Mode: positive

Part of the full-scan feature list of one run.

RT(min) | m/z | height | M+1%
10.63 | 282.907 | 4.4e3 | -
10.63 | 327.200 | 4.0e3 | -
10.63 | 466.713 | 3.9e3 | -
10.63 | 388.256 | 3.6e3 | -
10.63 | 481.736 | 3.5e3 | -
10.63 | 258.887 | 1.5e4 | -
10.63 | 126.969 | 1.1e4 | -
10.63 | 941.395 | 1.1e4 | -
10.63 | 971.416 | 9.5e3 | -
10.63 | 369.350 | 8.7e3 | 25
10.63 | 259.892 | 7.8e3 | -
10.63 | 127.966 | 7.1e3 | -
10.63 | 197.915 | 5.6e3 | -
10.63 | 213.888 | 5.0e3 | -
10.63 | 223.987 | 4.7e3 | -
10.63 | 237.862 | 4.3e3 | -
10.63 | 280.887 | 3.9e3 | -
10.63 | 432.279 | 2.8e3 | -
10.64 | 90.507 | 2.2e4 | -
10.64 | 247.167 | 1.6e4 | -
10.64 | 133.926 | 1.2e4 | -
10.64 | 303.882 | 7.6e3 | -
10.64 | 148.087 | 5.8e3 | -
10.64 | 231.904 | 5.6e3 | -
10.64 | 277.856 | 5.5e3 | -
10.64 | 136.462 | 5.4e3 | -
10.64 | 266.935 | 3.8e3 | -
10.64 | 279.859 | 3.5e3 | -
10.64 | 72.937 | 3.2e3 | -
10.64 | 209.936 | 2.9e3 | -
10.64 | 111.983 | 2.0e4 | -
10.64 | 225.911 | 1.4e4 | 20
10.64 | 91.504 | 8.7e3 | -
10.64 | 165.112 | 7.8e3 | -
10.64 | 99.512 | 7.5e3 | -
10.64 | 163.097 | 7.5e3 | -
10.64 | 156.984 | 6.3e3 | -
10.64 | 149.081 | 5.6e3 | -
10.64 | 108.961 | 5.4e3 | -
10.64 | 117.958 | 4.9e3 | -
10.64 | 245.914 | 3.8e3 | -
10.64 | 201.973 | 3.7e3 | -
10.64 | 294.862 | 3.7e3 | -
10.64 | 100.510 | 3.3e3 | -
10.64 | 101.949 | 3.1e3 | -
10.65 | 98.512 | 8.7e3 | -
10.65 | 69.994 | 3.3e3 | -
10.66 | 184.984 | 3.5e3 | -
10.66 | 68.993 | 1.2e4 | -
10.66 | 125.082 | 8.9e3 | -
10.66 | 278.891 | 8.7e3 | -
10.66 | 186.955 | 7.0e3 | -
10.66 | 149.956 | 6.4e3 | -
10.66 | 90.007 | 4.0e3 | -
10.66 | 127.457 | 3.2e3 | -
10.67 | 247.891 | 1.7e4 | -
10.67 | 256.951 | 3.6e3 | -
10.67 | 276.895 | 1.1e4 | -
10.67 | 262.919 | 3.1e3 | -
10.68 | 81.520 | 2.3e4 | -
10.68 | 275.888 | 1.5e4 | -
10.68 | 118.064 | 1.1e4 | -
10.68 | 112.956 | 2.0e4 | -
10.68 | 392.815 | 1.0e4 | -
10.68 | 61.008 | 7.2e3 | -
10.68 | 198.939 | 6.8e3 | -
10.68 | 156.040 | 6.2e3 | -
10.68 | 73.531 | 3.9e3 | -
10.68 | 189.960 | 3.9e3 | -
10.69 | 123.040 | 1.3e4 | -
10.69 | 215.924 | 3.9e3 | -
10.69 | 265.900 | 3.8e3 | -
10.70 | 176.970 | 6.7e3 | -
10.70 | 154.003 | 4.5e3 | -
10.70 | 282.903 | 3.2e3 | -
10.71 | 297.875 | 7.8e3 | 24
10.71 | 273.951 | 6.1e3 | -
10.71 | 244.946 | 5.3e3 | -
10.71 | 372.867 | 3.3e3 | -
10.71 | 236.939 | 8.3e3 | -
10.71 | 272.936 | 6.5e3 | -
10.71 | 82.014 | 5.6e3 | -
10.71 | 257.975 | 3.8e3 | -
10.71 | 325.870 | 3.7e3 | -
10.71 | 89.939 | 3.6e3 | -
10.72 | 167.011 | 2.0e4 | -
10.72 | 256.951 | 3.8e3 | -
10.72 | 102.012 | 3.6e3 | -
10.72 | 338.898 | 2.7e3 | -
10.72 | 237.907 | 5.5e3 | -
10.72 | 167.548 | 3.9e3 | -
10.72 | 56.966 | 3.6e3 | -
10.72 | 282.907 | 3.4e3 | -
10.73 | 184.002 | 1.2e4 | -
10.73 | 272.933 | 7.7e3 | -
10.73 | 148.976 | 6.1e3 | -
10.74 | 168.023 | 3.9e3 | -
10.74 | 209.943 | 3.0e3 | -
10.75 | 171.992 | 1.5e4 | -
10.75 | 275.888 | 9.5e3 | -
10.75 | 191.940 | 4.9e3 | -
10.77 | 226.955 | 3.5e3 | -
10.79 | 279.910 | 2.9e3 | -
10.80 | 194.156 | 7.0e3 | -
10.81 | 302.925 | 6.5e3 | -
10.81 | 298.045 | 3.2e3 | -
10.82 | 218.974 | 1.1e4 | -
10.82 | 247.891 | 5.6e3 | -
10.82 | 199.975 | 3.6e3 | -
10.83 | 277.870 | 3.0e3 | -
10.83 | 241.884 | 3.0e3 | -
10.83 | 273.951 | 5.6e3 | -
10.84 | 210.935 | 2.9e3 | -
10.85 | 175.535 | 3.0e3 | 20
10.88 | 166.469 | 3.9e3 | -
10.89 | 260.922 | 6.3e3 | -
10.90 | 272.933 | 3.0e3 | -
10.91 | 298.040 | 3.6e3 | -
10.91 | 152.994 | 3.4e3 | -
10.91 | 298.044 | 3.6e3 | -
10.91 | 202.996 | 2.9e3 | -
10.93 | 334.870 | 5.4e3 | -
10.93 | 261.895 | 3.9e3 | -
10.95 | 259.892 | 7.6e3 | -
10.95 | 318.898 | 7.4e3 | -
10.96 | 336.909 | 3.7e3 | -
10.96 | 157.463 | 2.8e3 | -
10.96 | 111.969 | 1.1e4 | -
10.96 | 145.955 | 4.9e3 | -
10.96 | 277.867 | 3.9e3 | -
10.97 | 295.880 | 3.4e3 | -
10.97 | 246.864 | 3.1e3 | -
10.97 | 231.904 | 2.8e3 | -
10.97 | 259.895 | 7.7e3 | -
10.97 | 261.898 | 4.0e3 | -
11.00 | 287.888 | 1.7e4 | -
11.00 | 88.952 | 1.7e4 | -
11.00 | 194.153 | 1.0e4 | -
11.00 | 88.023 | 8.5e3 | -
11.00 | 350.836 | 8.0e3 | -
11.00 | 280.097 | 5.7e3 | -
11.00 | 77.037 | 5.4e3 | -
11.00 | 220.872 | 5.0e3 | -
11.00 | 229.143 | 4.6e3 | -
11.00 | 212.919 | 3.1e3 | -
11.01 | 200.995 | 1.0e4 | -
11.01 | 142.081 | 5.6e3 | -
11.01 | 307.904 | 5.2e3 | -
11.01 | 261.895 | 3.8e3 | -
11.01 | 323.878 | 4.3e3 | -
11.02 | 234.946 | 5.3e3 | -
11.03 | 260.925 | 4.3e3 | -
11.03 | 277.870 | 3.6e3 | -
11.04 | 142.970 | 9.9e3 | -
11.04 | 260.922 | 4.3e3 | -
11.06 | 193.927 | 2.8e3 | -
11.07 | 195.958 | 4.4e3 | -
11.08 | 261.898 | 3.6e3 | -
11.09 | 155.975 | 3.9e3 | -
11.10 | 259.892 | 5.9e3 | -
11.10 | 261.895 | 3.6e3 | -
11.12 | 247.891 | 3.2e3 | -
11.12 | 305.901 | 4.3e3 | -
11.13 | 273.951 | 9.0e3 | -
11.13 | 277.870 | 3.2e3 | -
11.13 | 279.910 | 3.3e3 | -
11.14 | 155.975 | 3.6e3 | -
11.15 | 194.150 | 5.0e3 | -
11.15 | 259.895 | 5.3e3 | -
11.16 | 260.925 | 3.7e3 | -
11.21 | 155.980 | 3.6e3 | -
11.21 | 279.907 | 3.5e3 | -
11.21 | 261.895 | 3.3e3 | -
11.21 | 172.999 | 7.5e3 | -
11.22 | 355.040 | 3.8e3 | -
11.23 | 279.910 | 3.3e3 | -
11.25 | 261.898 | 3.3e3 | -
11.25 | 234.946 | 3.2e3 | -
11.27 | 258.887 | 3.5e3 | -
11.28 | 142.973 | 8.5e3 | -
11.30 | 259.892 | 3.6e3 | -
11.30 | 261.895 | 3.5e3 | -
11.30 | 220.169 | 2.8e3 | -
11.32 | 259.895 | 3.2e3 | -
11.33 | 247.891 | 3.3e3 | -
11.34 | 173.003 | 7.7e3 | -
11.35 | 232.927 | 3.9e3 | -
11.35 | 220.163 | 3.1e3 | -
11.36 | 195.958 | 4.5e3 | -
11.37 | 325.915 | 3.0e3 | -
11.38 | 220.166 | 3.2e3 | -
11.40 | 261.898 | 3.0e3 | -
11.42 | 273.951 | 1.0e4 | -
11.44 | 279.907 | 3.6e3 | -
11.44 | 247.891 | 2.9e3 | -
11.45 | 191.943 | 3.0e3 | -
11.45 | 220.166 | 3.0e3 | 23
11.46 | 260.922 | 3.0e3 | -
11.49 | 271.916 | 1.0e4 | -
11.50 | 88.953 | 2.2e4 | -
